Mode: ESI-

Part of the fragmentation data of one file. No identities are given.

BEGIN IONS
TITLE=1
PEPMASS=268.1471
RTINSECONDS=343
98.956 176
98.964 34
202.079 44
268.148 999
END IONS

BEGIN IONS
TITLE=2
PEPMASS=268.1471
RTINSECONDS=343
98.956 182
98.964 35
202.079 32
268.148 999
END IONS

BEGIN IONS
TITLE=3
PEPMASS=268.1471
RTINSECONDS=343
98.956 179
202.079 59
268.148 999
END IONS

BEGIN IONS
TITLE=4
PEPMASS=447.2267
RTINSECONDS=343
447.227 999
END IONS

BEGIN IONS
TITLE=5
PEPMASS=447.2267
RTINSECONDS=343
202.079 99
225.008 152
265.148 999
378.122 386
END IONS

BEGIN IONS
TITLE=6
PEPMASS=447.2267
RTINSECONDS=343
225.008 361
265.148 999
END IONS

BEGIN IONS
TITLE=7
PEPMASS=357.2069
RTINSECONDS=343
202.079 162
357.207 999
END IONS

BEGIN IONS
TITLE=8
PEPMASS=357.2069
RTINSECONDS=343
357.207 999
END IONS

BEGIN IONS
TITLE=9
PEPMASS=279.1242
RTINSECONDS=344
235.134 506
279.124 999
END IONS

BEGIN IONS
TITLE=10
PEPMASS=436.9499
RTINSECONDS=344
434.953 602
436.950 999
END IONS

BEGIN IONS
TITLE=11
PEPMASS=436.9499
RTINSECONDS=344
96.960 131
202.079 107
327.023 62
362.999 63
364.997 109
398.976 83
400.973 350
436.950 999
END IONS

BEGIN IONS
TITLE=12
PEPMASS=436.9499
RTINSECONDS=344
96.960 97
202.079 166
327.024 59
362.999 62
364.996 95
398.976 77
400.973 303
436.950 999
END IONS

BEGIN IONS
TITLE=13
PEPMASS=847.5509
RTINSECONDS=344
202.079 39
263.213 31
297.218 31
298.250 37
394.282 64
412.292 259
442.303 50
710.518 136
740.529 837
741.532 100
784.555 328
785.558 39
847.551 999
END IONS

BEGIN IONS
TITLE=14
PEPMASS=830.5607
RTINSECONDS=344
202.079 101
394.282 111
412.293 438
710.519 170
740.530 999
741.534 110
784.556 905
785.558 115
END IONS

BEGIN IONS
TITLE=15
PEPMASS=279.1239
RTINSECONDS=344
279.124 999
END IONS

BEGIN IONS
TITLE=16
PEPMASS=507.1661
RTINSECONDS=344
507.166 999
END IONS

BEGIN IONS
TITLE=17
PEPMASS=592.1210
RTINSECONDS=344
592.121 999
END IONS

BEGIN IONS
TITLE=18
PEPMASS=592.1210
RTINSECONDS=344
126.905 999
202.079 61
219.054 47
220.062 321
302.989 52
395.138 46
396.145 123
523.051 316
592.121 421
END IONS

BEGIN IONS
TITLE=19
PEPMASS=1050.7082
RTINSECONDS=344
1050.711 999
END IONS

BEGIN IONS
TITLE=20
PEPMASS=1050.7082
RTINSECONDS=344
116.748 28
265.148 999
266.151 36
1050.712 552
END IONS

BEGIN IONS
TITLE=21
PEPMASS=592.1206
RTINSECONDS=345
126.905 999
202.079 38
219.054 43
220.062 330
302.989 57
395.138 48
396.146 129
523.051 290
592.121 350
END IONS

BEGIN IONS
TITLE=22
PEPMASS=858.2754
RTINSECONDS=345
858.275 999
END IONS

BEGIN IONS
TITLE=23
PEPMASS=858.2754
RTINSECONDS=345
96.960 73
265.148 999
266.151 35
END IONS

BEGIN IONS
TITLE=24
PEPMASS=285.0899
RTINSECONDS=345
285.090 999
END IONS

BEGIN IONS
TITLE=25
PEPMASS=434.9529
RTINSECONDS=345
434.953 999
END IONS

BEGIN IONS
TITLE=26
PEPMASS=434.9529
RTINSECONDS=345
96.960 119
120.013 190
202.079 105
327.023 92
363.000 162
398.977 373
434.953 999
END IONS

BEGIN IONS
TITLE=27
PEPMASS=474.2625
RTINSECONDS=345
474.262 999
END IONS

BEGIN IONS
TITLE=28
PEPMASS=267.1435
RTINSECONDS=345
118.051 23
181.072 93
202.079 60
265.148 999
267.144 42
END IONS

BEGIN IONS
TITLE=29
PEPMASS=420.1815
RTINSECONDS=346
420.182 999
END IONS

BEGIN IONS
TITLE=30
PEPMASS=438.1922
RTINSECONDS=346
438.192 999
END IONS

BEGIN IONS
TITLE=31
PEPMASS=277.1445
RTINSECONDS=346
277.145 999
END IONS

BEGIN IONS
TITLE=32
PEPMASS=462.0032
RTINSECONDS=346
462.003 999
END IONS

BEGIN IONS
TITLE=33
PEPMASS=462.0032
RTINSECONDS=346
126.905 397
202.079 60
333.036 150
377.026 999
462.004 296
END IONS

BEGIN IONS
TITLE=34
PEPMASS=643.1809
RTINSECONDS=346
643.181 999
END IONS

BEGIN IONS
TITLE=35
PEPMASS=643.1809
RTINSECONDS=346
96.960 90
202.079 78
265.148 999
END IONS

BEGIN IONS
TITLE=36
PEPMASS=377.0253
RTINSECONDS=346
126.905 489
202.079 43
265.147 11
333.036 197
377.026 999
END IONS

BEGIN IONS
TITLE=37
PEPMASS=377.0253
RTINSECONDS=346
126.905 547
202.079 102
265.148 155
333.036 199
377.025 999
END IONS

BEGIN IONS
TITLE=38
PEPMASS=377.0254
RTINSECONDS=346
377.025 999
END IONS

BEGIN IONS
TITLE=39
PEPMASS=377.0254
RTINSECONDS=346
126.905 503
202.079 10
333.036 209
377.026 999
END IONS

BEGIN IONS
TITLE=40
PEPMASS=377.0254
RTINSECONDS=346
126.905 424
202.079 145
203.082 21
333.036 163
377.025 999
END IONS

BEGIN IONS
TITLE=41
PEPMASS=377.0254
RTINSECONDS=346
126.905 502
202.079 68
265.148 95
305.140 37
333.036 195
377.025 999
END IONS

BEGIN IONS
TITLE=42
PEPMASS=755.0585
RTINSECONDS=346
755.059 999
END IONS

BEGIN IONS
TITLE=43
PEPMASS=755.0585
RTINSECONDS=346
126.905 348
202.079 189
377.025 999
END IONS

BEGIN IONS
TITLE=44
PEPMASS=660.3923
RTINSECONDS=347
594.387 100
595.390 33
640.393 667
641.396 220
642.399 46
657.383 999
658.386 368
END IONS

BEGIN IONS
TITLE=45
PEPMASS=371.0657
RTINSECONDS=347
371.066 999
END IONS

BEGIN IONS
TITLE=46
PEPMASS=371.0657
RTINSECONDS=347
89.043 260
149.010 449
202.079 92
223.029 999
371.066 899
END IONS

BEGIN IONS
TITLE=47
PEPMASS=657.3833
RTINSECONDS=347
73.043 49
202.079 243
203.082 36
327.203 16
594.388 163
657.383 999
END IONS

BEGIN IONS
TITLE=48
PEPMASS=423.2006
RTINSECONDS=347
422.197 999
423.201 274
END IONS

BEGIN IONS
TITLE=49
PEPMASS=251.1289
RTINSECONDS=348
251.129 999
END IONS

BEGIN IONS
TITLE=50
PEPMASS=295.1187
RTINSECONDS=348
295.119 999
END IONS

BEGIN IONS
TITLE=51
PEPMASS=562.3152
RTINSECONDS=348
562.315 999
END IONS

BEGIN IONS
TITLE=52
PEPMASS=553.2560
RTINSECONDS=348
202.079 83
265.148 213
321.088 49
323.140 37
335.104 36
353.115 54
364.142 99
378.159 77
379.129 45
396.170 62
408.169 59
433.214 83
447.229 62
459.191 283
491.217 701
509.227 145
535.244 42
553.258 999
END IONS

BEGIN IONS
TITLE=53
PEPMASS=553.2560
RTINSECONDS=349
553.256 999
END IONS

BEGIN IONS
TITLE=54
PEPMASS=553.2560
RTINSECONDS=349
96.960 33
202.079 89
265.148 410
321.087 49
353.114 45
364.142 93
378.158 65
379.130 35
396.169 55
408.169 52
433.212 80
447.229 54
459.191 267
491.217 635
492.221 34
509.227 128
535.246 38
553.261 999
END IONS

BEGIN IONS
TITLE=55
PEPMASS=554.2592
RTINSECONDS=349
202.079 57
265.148 141
266.151 118
364.137 41
365.147 53
379.166 40
397.176 37
409.173 31
434.216 58
448.232 50
460.194 230
491.217 54
492.220 538
502.295 36
510.230 111
536.248 36
554.262 999
END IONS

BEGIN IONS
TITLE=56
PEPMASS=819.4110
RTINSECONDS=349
819.411 999
END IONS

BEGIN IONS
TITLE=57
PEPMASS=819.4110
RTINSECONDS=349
96.960 57
265.148 999
266.151 31
491.217 22
553.256 70
819.406 141
END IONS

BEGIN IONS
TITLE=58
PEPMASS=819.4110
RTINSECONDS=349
96.960 58
265.148 999
266.151 30
491.217 23
553.255 74
819.406 162
END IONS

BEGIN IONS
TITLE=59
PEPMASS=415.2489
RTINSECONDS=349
415.249 999
END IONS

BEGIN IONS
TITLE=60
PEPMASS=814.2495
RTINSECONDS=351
814.250 999
END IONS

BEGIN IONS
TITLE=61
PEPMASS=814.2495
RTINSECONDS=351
96.960 77
265.148 999
266.151 25
END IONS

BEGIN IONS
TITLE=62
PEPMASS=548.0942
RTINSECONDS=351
548.094 999
END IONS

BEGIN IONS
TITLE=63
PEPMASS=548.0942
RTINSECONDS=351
126.905 999
175.027 245
176.035 48
202.079 40
351.111 72
352.118 135
479.023 427
548.094 316
END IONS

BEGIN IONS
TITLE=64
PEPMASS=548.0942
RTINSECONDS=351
126.905 999
175.028 260
202.079 191
479.023 376
548.096 281
END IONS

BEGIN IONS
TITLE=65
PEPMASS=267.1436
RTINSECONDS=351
96.960 28
98.956 146
98.964 30
202.079 50
267.145 999
END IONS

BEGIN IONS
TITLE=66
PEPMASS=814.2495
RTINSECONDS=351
96.960 69
265.148 999
266.151 23
END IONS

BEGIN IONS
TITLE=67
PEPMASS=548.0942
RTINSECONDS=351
126.905 999
175.028 251
176.035 52
202.079 32
351.111 69
352.119 124
479.024 415
548.094 332
END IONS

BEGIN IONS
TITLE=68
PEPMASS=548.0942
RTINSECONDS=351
126.905 999
175.028 266
202.079 102
351.112 63
352.119 136
479.024 400
548.095 371
END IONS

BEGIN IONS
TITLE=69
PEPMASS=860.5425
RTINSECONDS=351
96.960 750
175.027 44
176.035 45
265.147 999
266.150 33
END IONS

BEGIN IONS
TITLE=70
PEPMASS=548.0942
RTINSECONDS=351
126.905 999
175.028 342
176.035 92
202.079 56
351.111 34
352.119 73
479.024 84
END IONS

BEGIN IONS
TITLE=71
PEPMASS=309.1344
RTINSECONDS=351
309.134 999
END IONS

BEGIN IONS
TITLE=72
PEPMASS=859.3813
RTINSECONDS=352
147.033 94
148.041 88
175.028 999
176.036 860
202.079 71
284.057 159
352.119 81
436.177 110
468.146 83
486.156 65
545.207 74
614.277 73
645.188 78
662.190 81
721.241 212
731.262 513
790.312 338
859.380 115
END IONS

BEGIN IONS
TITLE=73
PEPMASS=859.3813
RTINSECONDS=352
96.960 377
147.033 111
148.041 102
175.028 999
176.036 972
265.148 484
284.057 151
352.119 91
468.146 93
545.206 101
614.277 82
645.189 91
662.192 101
721.241 245
731.262 565
732.267 74
790.311 362
859.380 107
END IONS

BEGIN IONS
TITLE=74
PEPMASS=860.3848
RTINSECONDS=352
96.960 643
175.027 90
176.035 96
265.148 999
722.245 21
732.265 51
791.315 35
END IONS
